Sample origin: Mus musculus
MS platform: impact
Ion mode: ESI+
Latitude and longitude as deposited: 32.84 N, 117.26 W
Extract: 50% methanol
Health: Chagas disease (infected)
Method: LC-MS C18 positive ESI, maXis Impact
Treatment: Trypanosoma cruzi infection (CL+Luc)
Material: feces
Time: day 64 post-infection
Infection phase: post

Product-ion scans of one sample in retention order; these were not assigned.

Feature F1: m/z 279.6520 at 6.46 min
n                peak_mz          Intensity (%)
==================================================
1                104.1137         56
2                112.9980         23
3                125.0059         27
4                131.0080         24
5                136.9380         22
6                154.9482         23
7                180.9631         28
8                184.0791         100
9                198.9731         29
10               216.9838         28

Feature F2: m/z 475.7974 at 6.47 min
n                peak_mz          Intensity (%)
==================================================
1                184.0787         79
2                240.1052         33
3                280.1547         42
4                289.1588         33
5                337.2115         43
6                337.2784         42
7                413.2390         53
8                431.2482         82
9                449.2600         100
10               467.2710         40

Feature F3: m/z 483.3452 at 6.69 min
n                peak_mz          Intensity (%)
==================================================
1                184.0807         1
2                308.2989         4
3                309.2981         1
4                313.2752         1
5                339.2929         1
6                397.2744         1
7                463.2869         1
8                481.2944         4
9                481.3303         13
10               483.3457         100

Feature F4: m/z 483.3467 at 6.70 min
n                peak_mz          Intensity (%)
==================================================
1                149.1044         1
2                184.0782         1
3                308.3015         3
4                309.2998         1
5                333.2399         1
6                339.2912         1
7                397.2718         1
8                465.3303         1
9                481.3294         13
10               483.3468         100

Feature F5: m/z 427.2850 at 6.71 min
n                peak_mz          Intensity (%)
==================================================
1                85.0362          2
2                107.0914         2
3                149.1027         14
4                161.1413         2
5                189.1329         7
6                191.1122         2
7                203.1480         2
8                424.3432         4
9                425.3398         2
10               427.2847         100

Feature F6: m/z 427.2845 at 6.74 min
n                peak_mz          Intensity (%)
==================================================
1                85.0361          4
2                149.1015         13
3                150.1042         1
4                175.1185         2
5                189.1320         5
6                201.1328         1
7                203.1469         1
8                424.3450         3
9                425.3441         2
10               427.2852         100

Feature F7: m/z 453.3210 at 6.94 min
n                peak_mz          Intensity (%)
==================================================
1                109.1083         4
2                115.0429         13
3                119.0923         4
4                135.1201         5
5                137.0656         4
6                165.0959         4
7                313.2780         4
8                355.2160         4
9                450.3550         4
10               453.3165         100

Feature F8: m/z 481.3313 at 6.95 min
n                peak_mz          Intensity (%)
==================================================
1                86.1053          4
2                104.1140         15
3                125.0067         10
4                165.0954         5
5                181.0315         6
6                184.0791         25
7                187.0418         6
8                240.1036         8
9                317.2492         15
10               481.3309         100

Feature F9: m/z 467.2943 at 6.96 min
n                peak_mz          Intensity (%)
==================================================
1                133.1055         9
2                149.1021         13
3                189.1346         8
4                292.3043         46
5                293.3060         17
6                310.3182         7
7                355.2198         8
8                427.2827         38
9                465.2991         43
10               467.2963         100

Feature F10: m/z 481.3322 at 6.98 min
n                peak_mz          Intensity (%)
==================================================
1                86.1035          4
2                104.1136         15
3                125.0066         10
4                181.0321         6
5                184.0792         21
6                187.0410         3
7                240.1044         6
8                317.2482         9
9                479.2965         3
10               481.3301         100

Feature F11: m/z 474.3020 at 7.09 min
n                peak_mz          Intensity (%)
==================================================
1                131.0794         5
2                165.0964         8
3                181.0864         3
4                194.1111         7
5                201.1025         8
6                230.1236         5
7                438.2915         39
8                438.7941         20
9                439.2947         5
10               474.2998         100

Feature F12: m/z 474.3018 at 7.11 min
n                peak_mz          Intensity (%)
==================================================
1                131.0737         4
2                135.1237         5
3                165.0978         10
4                181.0832         5
5                201.1003         5
6                230.1206         4
7                438.2926         40
8                438.7937         29
9                439.2993         4
10               474.3016         100

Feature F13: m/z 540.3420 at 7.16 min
n                peak_mz          Intensity (%)
==================================================
1                103.0460         4
2                442.4922         3
3                451.4939         3
4                497.3600         18
5                498.3713         10
6                498.4911         4
7                504.3301         7
8                504.8351         5
9                535.3259         3
10               540.3416         100

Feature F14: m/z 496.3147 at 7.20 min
n                peak_mz          Intensity (%)
==================================================
1                104.1141         2
2                155.0190         2
3                159.1239         3
4                184.0787         4
5                201.1012         2
6                455.3145         2
7                460.3052         3
8                467.3159         4
9                494.3536         3
10               496.3158         100

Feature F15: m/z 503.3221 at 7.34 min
n                peak_mz          Intensity (%)
==================================================
1                117.0958         3
2                131.0752         8
3                230.1181         2
4                467.3111         43
5                467.8148         29
6                468.3125         10
7                468.8176         3
8                500.3792         6
9                501.3622         4
10               503.3242         100

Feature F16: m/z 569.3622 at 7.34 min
n                peak_mz          Intensity (%)
==================================================
1                117.0992         2
2                131.0764         2
3                165.0960         2
4                175.1382         1
5                419.2230         1
6                533.3539         3
7                533.8544         2
8                534.3569         1
9                540.3536         4
10               569.3610         100

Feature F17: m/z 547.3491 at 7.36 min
n                peak_mz          Intensity (%)
==================================================
1                117.0973         3
2                184.0784         4
3                375.1997         2
4                433.2408         2
5                487.2818         5
6                505.3213         3
7                511.3367         3
8                518.3477         3
9                518.8576         3
10               547.3472         100

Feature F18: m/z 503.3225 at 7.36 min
n                peak_mz          Intensity (%)
==================================================
1                131.0777         3
2                201.1005         2
3                461.2681         2
4                467.2455         2
5                467.3126         44
6                467.8145         28
7                468.3146         9
8                500.3886         5
9                501.3474         5
10               503.3206         100

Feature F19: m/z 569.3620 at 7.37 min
n                peak_mz          Intensity (%)
==================================================
1                103.0434         2
2                117.0970         2
3                131.0754         1
4                165.0944         3
5                419.2287         3
6                533.3497         5
7                533.8534         2
8                540.3614         3
9                566.3392         2
10               569.3619         100

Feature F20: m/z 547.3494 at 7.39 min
n                peak_mz          Intensity (%)
==================================================
1                104.1141         4
2                117.0966         4
3                146.9902         3
4                184.0789         10
5                375.2035         3
6                487.2825         7
7                505.3244         2
8                511.3375         3
9                511.8438         3
10               547.3478         100

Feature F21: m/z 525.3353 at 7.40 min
n                peak_mz          Intensity (%)
==================================================
1                104.1137         15
2                125.0052         5
3                184.0797         92
4                185.0815         6
5                341.3104         7
6                496.3289         7
7                506.3641         4
8                525.3361         100

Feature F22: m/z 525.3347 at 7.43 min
n                peak_mz          Intensity (%)
==================================================
1                104.1134         13
2                117.0958         4
3                125.0059         3
4                184.0788         56
5                185.0814         5
6                331.1739         4
7                341.3091         7
8                496.3351         7
9                506.3635         3
10               525.3358         100

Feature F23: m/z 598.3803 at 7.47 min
n                peak_mz          Intensity (%)
==================================================
1                117.0981         2
2                131.0761         10
3                147.1215         1
4                283.2707         1
5                299.2585         2
6                562.3691         16
7                562.8732         11
8                563.3762         4
9                595.3466         2
10               598.3818         100

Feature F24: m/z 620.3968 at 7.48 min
n                peak_mz          Intensity (%)
==================================================
1                131.0766         10
2                321.2422         3
3                353.2038         4
4                371.2109         3
5                540.0129         2
6                584.3844         10
7                584.8869         10
8                585.3824         4
9                617.3959         2
10               620.3962         100

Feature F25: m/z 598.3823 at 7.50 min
n                peak_mz          Intensity (%)
==================================================
1                103.0460         1
2                117.0974         2
3                131.0762         6
4                175.1363         1
5                279.2399         1
6                562.3686         9
7                562.8763         10
8                563.3774         4
9                569.3868         1
10               598.3822         100

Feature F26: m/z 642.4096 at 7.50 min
n                peak_mz          Intensity (%)
==================================================
1                83.0938          2
2                117.0982         2
3                131.0760         3
4                175.1379         4
5                313.2019         3
6                333.1548         2
7                606.3988         6
8                606.9064         4
9                613.9118         2
10               642.4089         100

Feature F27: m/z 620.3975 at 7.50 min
n                peak_mz          Intensity (%)
==================================================
1                117.0980         4
2                131.0765         4
3                175.1378         2
4                321.2434         2
5                540.0070         2
6                584.3866         6
7                584.8876         4
8                591.3998         2
9                591.8958         2
10               620.3959         100

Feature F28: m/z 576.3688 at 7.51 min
n                peak_mz          Intensity (%)
==================================================
1                117.0993         4
2                131.0775         3
3                175.1362         2
4                313.1931         1
5                540.3615         13
6                540.8597         7
7                541.3646         3
8                547.3712         3
9                573.3270         2
10               576.3685         100

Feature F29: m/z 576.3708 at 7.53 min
n                peak_mz          Intensity (%)
==================================================
1                103.0481         1
2                117.0986         3
3                131.0766         2
4                175.1398         2
5                375.1976         1
6                540.3597         6
7                540.8580         4
8                541.3670         2
9                547.3707         1
10               576.3701         100

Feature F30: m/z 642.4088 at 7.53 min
n                peak_mz          Intensity (%)
==================================================
1                175.1393         3
2                196.1391         11
3                214.1503         6
4                295.2330         3
5                314.2057         4
6                333.2438         3
7                427.2903         3
8                606.3904         4
9                613.4050         3
10               642.4086         100

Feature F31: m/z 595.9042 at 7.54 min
n                peak_mz          Intensity (%)
==================================================
1                103.0446         48
2                117.0982         100
3                175.1384         85
4                477.2670         42
5                562.3700         81
6                562.8755         69
7                569.3834         85
8                569.8974         46
9                592.4052         52
10               593.3431         59

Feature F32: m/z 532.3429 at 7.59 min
n                peak_mz          Intensity (%)
==================================================
1                59.0594          2
2                117.0982         2
3                131.0764         6
4                145.0914         2
5                496.2884         4
6                496.3344         42
7                496.8342         21
8                497.3344         10
9                532.3428         100

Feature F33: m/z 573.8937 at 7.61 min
n                peak_mz          Intensity (%)
==================================================
1                89.0671          36
2                117.0970         81
3                175.1390         65
4                375.2034         47
5                433.2371         38
6                491.2893         39
7                540.3511         35
8                547.3697         100
9                547.8693         33
10               570.8840         48

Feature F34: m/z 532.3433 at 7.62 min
n                peak_mz          Intensity (%)
==================================================
1                117.0984         4
2                131.0755         11
3                327.1797         3
4                496.3332         41
5                496.8351         23
6                532.3444         100

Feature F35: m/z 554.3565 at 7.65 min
n                peak_mz          Intensity (%)
==================================================
1                117.0625         1
2                145.0912         2
3                175.1401         2
4                313.2772         1
5                447.2587         1
6                505.2924         2
7                525.3550         5
8                525.8555         4
9                526.3585         2
10               554.3564         100

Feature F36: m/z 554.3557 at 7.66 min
n                peak_mz          Intensity (%)
==================================================
1                117.0977         3
2                145.0928         2
3                313.2792         3
4                331.2156         2
5                389.2181         2
6                447.2578         2
7                525.3566         7
8                525.8606         3
9                526.3469         2
10               554.3561         100

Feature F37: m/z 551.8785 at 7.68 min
n                peak_mz          Intensity (%)
==================================================
1                117.0976         64
2                145.0962         44
3                175.1364         49
4                331.1752         41
5                389.2134         64
6                447.2555         63
7                505.3025         73
8                518.3435         39
9                525.3503         100
10               525.8611         41

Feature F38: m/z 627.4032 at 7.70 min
n                peak_mz          Intensity (%)
==================================================
1                103.0463         2
2                117.0971         3
3                131.0769         4
4                175.1390         4
5                317.1831         3
6                335.1939         3
7                591.3951         8
8                591.8949         5
9                592.3987         4
10               627.4039         100

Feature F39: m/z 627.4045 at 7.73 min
n                peak_mz          Intensity (%)
==================================================
1                99.0876          1
2                117.0962         3
3                131.0746         2
4                175.1398         2
5                335.1905         1
6                477.2707         1
7                591.3991         2
8                598.3987         2
9                598.9025         1
10               627.4029         100

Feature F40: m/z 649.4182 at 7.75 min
n                peak_mz          Intensity (%)
==================================================
1                117.0975         2
2                175.1378         3
3                347.1691         2
4                389.2571         2
5                579.3388         2
6                613.4020         2
7                620.4150         3
8                620.9077         2
9                647.4406         2
10               649.4160         100

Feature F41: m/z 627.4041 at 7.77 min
n                peak_mz          Intensity (%)
==================================================
1                117.0974         3
2                175.1387         2
3                331.2131         2
4                389.2557         2
5                447.2975         2
6                477.2695         2
7                535.3116         2
8                593.3509         2
9                598.3990         2
10               627.4039         100

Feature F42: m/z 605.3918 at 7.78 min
n                peak_mz          Intensity (%)
==================================================
1                103.0447         2
2                117.0980         4
3                165.0969         2
4                175.1389         2
5                433.2467         2
6                549.3288         2
7                576.3875         2
8                576.8878         2
9                603.3301         2
10               605.3899         100

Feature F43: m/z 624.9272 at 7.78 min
n                peak_mz          Intensity (%)
==================================================
1                117.0974         31
2                175.1395         33
3                361.1836         21
4                419.2238         20
5                477.2678         28
6                598.4083         30
7                621.4168         59
8                621.9254         35
9                622.0294         100
10               623.0329         30

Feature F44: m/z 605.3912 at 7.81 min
n                peak_mz          Intensity (%)
==================================================
1                103.0475         2
2                117.0976         2
3                175.1362         2
4                214.0513         2
5                317.1620         2
6                375.2017         2
7                433.2398         3
8                549.3271         2
9                576.8912         2
10               605.3904         100

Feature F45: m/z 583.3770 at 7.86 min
n                peak_mz          Intensity (%)
==================================================
1                117.0971         3
2                145.0904         2
3                175.1400         2
4                339.2933         2
5                389.2203         2
6                505.2948         2
7                554.3751         3
8                554.8752         4
9                555.3786         2
10               583.3780         100

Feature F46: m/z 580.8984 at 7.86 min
n                peak_mz          Intensity (%)
==================================================
1                117.0598         23
2                117.0973         54
3                145.0939         44
4                175.1371         50
5                233.1856         21
6                313.2038         27
7                339.2928         35
8                389.2223         50
9                554.3762         100
10               554.8816         44

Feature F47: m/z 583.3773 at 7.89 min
n                peak_mz          Intensity (%)
==================================================
1                117.0613         2
2                145.0918         3
3                331.1721         2
4                339.2948         2
5                447.2603         3
6                505.2999         2
7                554.3719         4
8                554.8725         3
9                563.3438         1
10               583.3773         100

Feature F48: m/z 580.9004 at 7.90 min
n                peak_mz          Intensity (%)
==================================================
1                99.0873          25
2                117.0971         36
3                145.0929         29
4                175.1406         35
5                313.2056         27
6                339.2944         47
7                554.3754         100
8                554.8781         32
9                577.3965         32
10               577.8965         27

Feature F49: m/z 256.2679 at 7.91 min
n                peak_mz          Intensity (%)
==================================================
1                88.0829          11
2                102.0985         7
3                116.1119         4
4                144.1409         4
5                256.2673         100

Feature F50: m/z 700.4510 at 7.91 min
n                peak_mz          Intensity (%)
==================================================
1                117.0970         5
2                131.0785         2
3                157.1092         3
4                175.1375         4
5                233.1772         2
6                389.2561         4
7                623.3650         2
8                671.4457         2
9                681.4074         2
10               700.4520         100

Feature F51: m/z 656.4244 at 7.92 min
n                peak_mz          Intensity (%)
==================================================
1                103.0464         2
2                117.0954         6
3                131.0762         4
4                157.1304         2
5                175.1379         3
6                233.1796         3
7                620.4150         3
8                620.9152         3
9                627.4271         2
10               656.4242         100

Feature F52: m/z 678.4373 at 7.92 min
n                peak_mz          Intensity (%)
==================================================
1                117.0963         5
2                157.1284         3
3                175.1394         4
4                347.1724         3
5                405.2102         3
6                642.9302         3
7                675.4490         2
8                676.3421         3
9                676.4186         25
10               678.4367         100

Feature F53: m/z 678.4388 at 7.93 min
n                peak_mz          Intensity (%)
==================================================
1                103.0471         2
2                117.0977         5
3                175.1387         4
4                405.2118         2
5                521.2919         2
6                637.3713         2
7                649.9343         2
8                675.4393         2
9                676.4129         13
10               678.4378         100

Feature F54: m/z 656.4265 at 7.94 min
n                peak_mz          Intensity (%)
==================================================
1                99.0872          2
2                117.0987         4
3                131.0771         2
4                157.1114         2
5                175.1395         4
6                361.1878         2
7                535.3083         2
8                627.4255         1
9                651.3992         2
10               656.4245         100

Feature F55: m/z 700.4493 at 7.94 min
n                peak_mz          Intensity (%)
==================================================
1                117.0979         6
2                131.0774         3
3                157.1092         6
4                175.1376         5
5                233.1799         3
6                313.2042         3
7                389.2567         2
8                671.4350         2
9                681.4069         2
10               700.4511         100

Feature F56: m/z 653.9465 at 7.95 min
n                peak_mz          Intensity (%)
==================================================
1                103.0450         43
2                117.0972         100
3                175.1374         44
4                361.1873         43
5                389.2513         51
6                419.2256         46
7                535.3093         46
8                593.3464         52
9                627.4221         45
10               650.4332         54

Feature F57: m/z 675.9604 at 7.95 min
n                peak_mz          Intensity (%)
==================================================
1                103.0459         41
2                117.0968         85
3                157.1283         61
4                175.1384         55
5                233.1795         45
6                463.2596         41
7                649.9370         38
8                671.9441         39
9                672.4518         100
10               672.9557         60

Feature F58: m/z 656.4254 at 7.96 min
n                peak_mz          Intensity (%)
==================================================
1                117.0973         4
2                175.1388         2
3                361.1848         2
4                389.2516         2
5                419.2285         2
6                477.2673         2
7                627.4241         2
8                627.9252         2
9                651.3934         2
10               656.4254         100

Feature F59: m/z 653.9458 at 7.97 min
n                peak_mz          Intensity (%)
==================================================
1                117.0986         100
2                175.1390         61
3                233.1787         45
4                419.2265         41
5                447.2982         36
6                477.2687         26
7                535.3146         26
8                593.3532         31
9                627.4240         29
10               650.4304         52

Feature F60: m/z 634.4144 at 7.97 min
n                peak_mz          Intensity (%)
==================================================
1                103.0478         2
2                117.0975         3
3                131.0765         2
4                389.2542         2
5                433.2450         2
6                549.3229         2
7                605.4048         2
8                605.9050         2
9                607.3645         2
10               634.4116         100
